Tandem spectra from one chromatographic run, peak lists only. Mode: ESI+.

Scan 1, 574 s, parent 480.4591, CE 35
[200.959,6%]
[258.011,16%]
[329.697,6%]
[348.996,11%]
[350.154,10%]
[351.097,16%]
[359.154,5%]
[366.257,31%]
[367.266,27%]
[382.925,7%]
[398.854,20%]
[400.967,24%]
[405.140,6%]
[405.983,39%]
[406.997,38%]
[421.191,28%]
[424.998,27%]
[434.036,10%]
[435.113,100%]
[436.082,10%]
[439.276,6%]
[441.218,4%]
[444.847,13%]
[451.747,17%]
[452.858,55%]
[462.746,5%]
[471.041,43%]

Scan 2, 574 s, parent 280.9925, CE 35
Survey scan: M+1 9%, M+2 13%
[162.957,4%]
[180.158,5%]
[236.878,18%]
[239.061,5%]
[242.023,100%]
[259.781,14%]
[265.137,12%]

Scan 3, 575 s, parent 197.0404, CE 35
[104.937,42%]
[119.021,5%]
[125.011,9%]
[126.923,5%]
[137.079,12%]
[138.134,6%]
[150.977,27%]
[153.047,100%]
[153.844,9%]
[154.984,16%]
[156.009,30%]
[160.837,4%]
[169.028,39%]
[170.824,5%]
[173.061,5%]
[174.031,17%]
[179.058,48%]
[188.937,5%]

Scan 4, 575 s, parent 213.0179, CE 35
[84.955,5%]
[88.001,16%]
[97.887,6%]
[98.880,5%]
[109.056,5%]
[121.077,8%]
[127.008,13%]
[139.043,6%]
[154.048,5%]
[154.869,19%]
[156.902,12%]
[167.058,100%]
[169.089,78%]
[170.019,15%]
[172.104,30%]
[176.171,9%]
[177.140,8%]
[182.991,50%]
[185.030,25%]
[185.917,6%]
[192.032,38%]
[195.055,61%]
[200.197,21%]
[201.060,32%]

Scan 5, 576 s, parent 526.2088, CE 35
[410.963,36%]
[411.970,100%]
[413.053,60%]

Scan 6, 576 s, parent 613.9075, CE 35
[214.946,5%]
[498.952,5%]
[567.828,100%]
[584.496,11%]
[585.314,23%]
[586.091,7%]

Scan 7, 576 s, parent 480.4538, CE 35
[258.002,30%]
[349.883,33%]
[351.016,61%]
[365.734,41%]
[367.106,100%]
[368.651,30%]
[377.991,21%]
[384.825,43%]
[397.669,18%]
[398.995,24%]
[402.801,14%]
[404.120,27%]
[405.837,33%]
[406.894,82%]
[409.917,18%]
[421.299,58%]
[423.889,54%]
[425.048,57%]
[434.113,53%]
[435.165,28%]
[438.987,67%]
[442.837,39%]
[444.894,44%]
[452.856,79%]
[459.270,20%]
[467.752,21%]
[468.852,15%]
[476.584,28%]

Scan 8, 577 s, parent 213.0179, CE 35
[84.879,5%]
[98.894,17%]
[112.898,7%]
[125.031,5%]
[127.088,12%]
[138.934,5%]
[142.959,12%]
[153.101,8%]
[155.068,6%]
[167.032,100%]
[168.935,43%]
[169.925,10%]
[170.959,6%]
[171.915,32%]
[172.785,5%]
[176.998,9%]
[182.988,76%]
[184.942,39%]
[192.121,18%]
[193.911,4%]
[195.089,41%]
[201.062,40%]
[203.042,5%]

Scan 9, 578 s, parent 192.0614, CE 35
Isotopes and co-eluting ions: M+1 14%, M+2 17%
[108.028,4%]
[119.050,31%]
[135.984,21%]
[145.008,13%]
[148.016,11%]
[149.944,62%]
[150.948,72%]
[156.179,100%]
[164.129,17%]
[169.128,17%]
[170.989,34%]
[171.848,6%]
[172.926,7%]
[179.841,5%]

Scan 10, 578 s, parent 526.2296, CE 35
[410.933,41%]
[411.958,100%]
[413.043,71%]

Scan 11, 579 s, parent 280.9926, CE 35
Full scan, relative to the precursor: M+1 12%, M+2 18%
[153.199,5%]
[154.886,7%]
[165.191,15%]
[166.047,9%]
[193.174,27%]
[195.028,13%]
[210.160,9%]
[210.881,14%]
[219.151,5%]
[220.163,7%]
[223.198,8%]
[223.961,10%]
[225.959,7%]
[235.036,62%]
[237.061,33%]
[238.814,10%]
[239.806,77%]
[250.022,15%]
[251.251,6%]
[252.853,89%]
[262.220,5%]
[263.057,30%]
[263.744,10%]
[265.090,100%]
[266.053,6%]
[269.840,10%]
[270.954,18%]
[274.831,5%]

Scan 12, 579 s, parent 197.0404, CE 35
[104.999,17%]
[122.977,6%]
[125.003,8%]
[134.951,7%]
[140.972,6%]
[151.041,19%]
[153.031,100%]
[153.964,12%]
[154.987,10%]
[156.000,45%]
[166.972,7%]
[169.087,41%]
[170.175,8%]
[175.835,17%]
[178.985,32%]

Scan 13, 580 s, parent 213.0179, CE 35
[69.102,7%]
[84.916,11%]
[109.140,4%]
[123.053,7%]
[127.087,10%]
[128.843,7%]
[131.006,8%]
[139.814,9%]
[141.108,7%]
[154.983,7%]
[158.966,9%]
[167.006,100%]
[168.839,24%]
[169.941,18%]
[172.010,23%]
[182.893,44%]
[184.924,39%]
[192.060,27%]
[194.917,71%]
[200.944,9%]
[208.110,5%]

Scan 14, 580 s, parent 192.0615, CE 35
[107.895,9%]
[109.143,4%]
[118.853,5%]
[145.945,8%]
[146.926,4%]
[149.902,5%]
[150.935,23%]
[168.965,5%]
[171.041,100%]
[179.910,39%]

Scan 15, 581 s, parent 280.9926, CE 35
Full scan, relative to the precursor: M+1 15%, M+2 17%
[99.009,9%]
[127.081,8%]
[127.939,26%]
[157.034,4%]
[160.798,5%]
[165.150,5%]
[179.993,6%]
[194.769,7%]
[207.121,13%]
[210.826,19%]
[213.182,5%]
[221.826,18%]
[223.836,30%]
[225.126,27%]
[235.176,42%]
[236.197,5%]
[237.198,16%]
[239.278,40%]
[239.967,53%]
[248.928,7%]
[251.162,7%]
[252.024,16%]
[252.903,81%]
[254.094,5%]
[259.188,6%]
[260.880,8%]
[262.962,65%]
[265.104,100%]

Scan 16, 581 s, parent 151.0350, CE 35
[109.901,100%]
[127.797,4%]

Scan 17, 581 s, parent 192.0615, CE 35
[94.933,11%]
[105.034,7%]
[107.874,8%]
[133.011,7%]
[148.128,6%]
[150.027,11%]
[151.050,57%]
[156.020,15%]
[171.142,100%]
[173.026,15%]
[178.138,11%]
[180.051,29%]
[187.923,8%]
[188.799,4%]

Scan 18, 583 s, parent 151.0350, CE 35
[109.918,100%]
[127.922,4%]

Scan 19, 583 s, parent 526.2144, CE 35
[410.898,32%]
[411.948,100%]
[413.035,58%]

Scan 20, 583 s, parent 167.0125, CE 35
[125.923,100%]

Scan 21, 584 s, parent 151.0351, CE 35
[109.867,100%]
[127.905,4%]

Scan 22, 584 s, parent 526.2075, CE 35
[410.914,39%]
[411.976,100%]
[413.025,51%]

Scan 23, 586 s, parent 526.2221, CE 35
[410.897,49%]
[411.910,100%]
[412.932,72%]

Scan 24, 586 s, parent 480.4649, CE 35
[256.850,8%]
[257.875,17%]
[268.309,9%]
[348.986,16%]
[351.044,43%]
[352.993,9%]
[365.000,8%]
[366.078,12%]
[366.987,100%]
[369.049,8%]
[384.789,29%]
[400.060,6%]
[406.798,27%]
[421.217,51%]
[429.901,16%]
[434.048,19%]
[435.277,53%]
[443.756,15%]
[445.053,13%]
[452.319,47%]
[453.015,21%]
[455.131,9%]
[459.103,26%]
[459.768,7%]
[461.068,39%]
[462.845,32%]
[468.557,24%]
[475.765,9%]

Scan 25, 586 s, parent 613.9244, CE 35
[215.007,13%]
[483.970,5%]
[499.969,9%]
[539.753,4%]
[567.863,100%]
[584.134,14%]
[585.107,22%]
[585.924,8%]

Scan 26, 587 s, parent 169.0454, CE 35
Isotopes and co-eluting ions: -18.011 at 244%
[127.947,100%]
[145.900,5%]

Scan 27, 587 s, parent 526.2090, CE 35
[410.953,36%]
[412.000,100%]
[412.970,58%]

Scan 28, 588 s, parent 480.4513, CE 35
[214.960,57%]
[257.978,85%]
[336.179,30%]
[344.709,21%]
[346.112,31%]
[347.075,41%]
[349.068,82%]
[350.987,96%]
[355.748,19%]
[365.146,35%]
[366.813,84%]
[371.031,18%]
[400.932,61%]
[405.851,68%]
[406.713,40%]
[425.129,18%]
[434.346,92%]
[435.384,44%]
[442.983,35%]
[450.523,38%]
[451.892,59%]
[453.020,71%]
[459.333,45%]
[460.012,100%]
[466.454,50%]
[468.673,18%]
[469.700,25%]
[470.979,30%]

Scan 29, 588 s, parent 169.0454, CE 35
[127.902,100%]
[145.946,5%]

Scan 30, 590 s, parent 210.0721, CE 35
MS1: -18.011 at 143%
[126.010,5%]
[128.104,21%]
[129.114,4%]
[131.970,7%]
[138.167,6%]
[149.812,7%]
[161.145,6%]
[164.147,8%]
[166.181,12%]
[168.976,100%]
[184.083,9%]
[187.065,17%]
[189.076,56%]
[192.068,50%]
[193.010,17%]
[197.894,26%]

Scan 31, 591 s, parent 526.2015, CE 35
[410.992,48%]
[411.990,100%]
[412.908,60%]

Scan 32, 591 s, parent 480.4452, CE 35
[258.081,64%]
[331.999,23%]
[348.958,60%]
[349.793,75%]
[351.003,90%]
[362.860,20%]
[364.310,27%]
[366.104,35%]
[366.944,83%]
[406.892,85%]
[409.003,36%]
[421.295,52%]
[434.144,57%]
[434.988,100%]
[442.855,31%]
[444.084,18%]
[451.066,21%]
[451.779,36%]
[452.938,82%]
[457.193,16%]
[458.820,40%]
[459.703,66%]
[460.772,42%]
[465.286,32%]
[466.380,48%]
[467.017,25%]
[468.657,50%]
[470.963,12%]

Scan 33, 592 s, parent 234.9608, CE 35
[163.134,7%]
[179.087,30%]
[188.151,5%]
[188.988,15%]
[217.111,100%]

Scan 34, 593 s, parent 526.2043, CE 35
[411.047,38%]
[411.978,100%]
[412.992,48%]

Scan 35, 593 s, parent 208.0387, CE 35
[137.994,11%]
[163.960,6%]
[167.048,100%]
[185.082,18%]
[187.242,11%]
[190.242,6%]
[195.899,14%]

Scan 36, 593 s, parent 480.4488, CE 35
[199.060,19%]
[257.872,19%]
[331.685,14%]
[337.026,17%]
[345.259,15%]
[346.901,11%]
[349.928,22%]
[350.922,26%]
[366.051,30%]
[366.970,100%]
[401.201,32%]
[402.692,15%]
[405.933,54%]
[406.833,26%]
[421.095,15%]
[424.212,28%]
[434.295,81%]
[436.922,23%]
[438.495,39%]
[444.161,14%]
[453.064,20%]
[459.224,46%]
[460.056,27%]
[461.113,17%]
[467.511,49%]
[468.534,29%]
[473.924,11%]
[474.730,14%]

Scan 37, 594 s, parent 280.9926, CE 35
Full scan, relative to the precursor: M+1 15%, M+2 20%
[237.093,5%]
[241.934,100%]
[259.764,17%]

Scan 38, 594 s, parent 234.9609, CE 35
[163.151,11%]
[179.109,19%]
[188.008,5%]
[189.009,12%]
[193.181,4%]
[198.206,4%]
[214.189,11%]
[217.098,100%]
[218.866,4%]

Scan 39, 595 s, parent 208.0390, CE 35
[152.149,4%]
[161.997,6%]
[163.965,10%]
[166.964,100%]
[184.997,7%]
[187.125,23%]

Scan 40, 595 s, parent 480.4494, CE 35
[242.135,14%]
[257.968,29%]
[321.937,10%]
[328.923,12%]
[344.877,19%]
[345.867,23%]
[348.912,32%]
[349.990,21%]
[350.914,96%]
[366.330,11%]
[367.100,100%]
[383.848,10%]
[385.158,32%]
[405.932,22%]
[419.883,8%]
[421.301,20%]
[424.904,22%]
[434.043,47%]
[434.949,40%]
[442.812,14%]
[450.714,8%]
[452.761,38%]
[456.240,13%]
[459.037,91%]
[460.005,35%]
[461.008,14%]
[469.816,19%]
[471.146,21%]

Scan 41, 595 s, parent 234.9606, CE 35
[163.016,10%]
[179.081,23%]
[188.909,14%]
[193.128,8%]
[217.201,100%]

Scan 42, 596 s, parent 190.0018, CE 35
[94.863,21%]
[99.955,15%]
[100.944,42%]
[116.022,11%]
[118.881,9%]
[129.994,100%]
[130.957,49%]
[134.141,15%]
[143.188,69%]
[144.027,33%]
[145.175,15%]
[146.121,15%]
[147.057,9%]
[149.103,42%]
[157.090,36%]
[160.051,12%]
[161.112,30%]
[162.192,6%]
[167.101,12%]
[169.069,25%]
[172.201,54%]

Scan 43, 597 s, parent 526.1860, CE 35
[410.907,32%]
[411.987,100%]
[413.050,38%]

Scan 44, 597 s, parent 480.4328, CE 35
[214.788,21%]
[257.914,77%]
[274.068,24%]
[328.738,24%]
[329.947,12%]
[330.917,18%]
[345.088,21%]
[347.005,18%]
[348.936,38%]
[349.813,76%]
[350.888,100%]
[367.298,15%]
[384.661,20%]
[401.956,14%]
[405.910,14%]
[407.015,21%]
[434.160,66%]
[434.882,43%]
[442.837,22%]
[445.171,23%]
[451.293,11%]
[452.956,38%]
[459.252,83%]
[459.946,64%]
[461.007,13%]
[468.509,46%]
[470.943,18%]
[474.873,13%]

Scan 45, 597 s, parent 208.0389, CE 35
[138.140,4%]
[161.961,4%]
[163.980,16%]
[167.045,100%]
[179.989,8%]
[185.068,18%]
[187.109,10%]
[192.006,9%]
[195.975,11%]

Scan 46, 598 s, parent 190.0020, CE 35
[81.962,6%]
[86.099,11%]
[100.952,26%]
[103.102,18%]
[104.996,18%]
[129.150,18%]
[130.082,53%]
[130.991,100%]
[133.103,18%]
[133.866,21%]
[143.028,43%]
[144.024,65%]
[145.085,20%]
[146.076,20%]
[149.017,39%]
[156.840,14%]
[158.016,15%]
[162.151,13%]
[167.207,18%]
[172.095,19%]
[174.907,25%]

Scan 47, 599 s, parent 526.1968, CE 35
[411.057,36%]
[411.997,100%]
[413.019,49%]
[429.151,5%]
[452.929,4%]

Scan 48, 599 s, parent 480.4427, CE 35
[198.907,21%]
[214.952,16%]
[215.796,19%]
[216.927,14%]
[257.888,91%]
[273.969,14%]
[346.922,14%]
[349.828,52%]
[350.842,31%]
[367.020,32%]
[368.088,37%]
[383.154,16%]
[388.067,21%]
[405.704,20%]
[406.972,25%]
[419.058,22%]
[424.076,15%]
[424.985,17%]
[425.910,19%]
[434.304,28%]
[434.956,42%]
[438.380,12%]
[442.915,27%]
[452.766,70%]
[458.984,100%]
[459.985,54%]
[468.374,33%]
[474.793,27%]

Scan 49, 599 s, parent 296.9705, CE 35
[182.995,100%]
[200.868,17%]
[251.092,9%]

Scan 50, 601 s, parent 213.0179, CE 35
[85.038,9%]
[98.938,44%]
[110.014,5%]
[127.015,21%]
[140.845,5%]
[147.176,4%]
[149.048,5%]
[151.189,12%]
[153.857,5%]
[157.117,10%]
[165.972,4%]
[167.110,67%]
[169.047,100%]
[170.032,12%]
[171.087,15%]
[171.986,10%]
[183.038,51%]
[184.953,50%]
[194.986,55%]
[200.915,4%]
[202.971,4%]

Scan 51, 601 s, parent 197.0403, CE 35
[84.939,61%]
[87.064,6%]
[110.973,5%]
[126.948,4%]
[127.836,10%]
[138.122,7%]
[141.167,6%]
[151.053,24%]
[153.001,100%]
[155.965,8%]
[167.004,8%]
[168.951,49%]
[177.069,6%]
[178.837,17%]

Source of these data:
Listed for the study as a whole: Petroselinum crispum, blank sample
Mass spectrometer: LTQ-FT (Thermo Fisher Scientific)
Sample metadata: organism: Petroselinum crispum; treatment: greenhouse grown; tissue: shoot; cultivar: Paramount
Project: LC-MS analysis of parsley
